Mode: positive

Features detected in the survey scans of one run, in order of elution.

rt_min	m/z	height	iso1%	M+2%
0.04	156.970	1.3e1	-	-
0.06	165.986	2.0e0	-	-
0.10	241.889	1.7e1	-	-
0.10	169.981	4.1e0	-	-
0.11	471.774	4.1e0	-	-
0.11	265.859	3.0e0	-	-
0.11	147.944	2.0e0	-	-
0.12	142.963	1.6e1	-	-
0.13	100.504	3.0e0	-	-
0.13	102.014	3.0e0	-	-
0.14	291.885	3.0e0	-	-
0.17	101.964	3.0e0	-	-
0.18	118.944	1.1e1	-	-
0.20	236.944	9.1e0	-	-
0.20	130.004	6.1e0	-	-
0.21	163.946	1.1e1	-	-
0.21	102.093	7.1e0	-	-
0.22	151.076	3.0e0	-	-
0.23	145.930	2.5e1	-	-
0.23	149.953	6.1e0	-	-
0.24	186.959	3.3e1	-	-
0.24	149.043	4.1e0	-	-
0.25	169.977	3.0e0	-	-
0.25	102.018	3.0e0	-	-
0.28	100.512	4.1e0	-	-
0.29	391.802	3.0e0	-	-
0.30	101.964	7.1e0	-	-
0.30	115.972	6.1e0	-	-
0.30	102.011	3.9e0	-	-
0.31	117.937	1.9e1	-	-
0.32	135.948	1.7e1	-	-
0.34	223.058	2.0e0	-	-
0.35	124.960	4.1e0	-	-
0.36	112.958	8.0e0	-	-
0.39	186.962	3.6e1	-	-
0.39	151.077	3.0e0	-	-
0.39	171.150	3.0e0	-	-
0.40	143.960	3.6e1	-	-
0.40	140.996	8.1e0	-	-
0.41	155.958	2.0e0	-	-
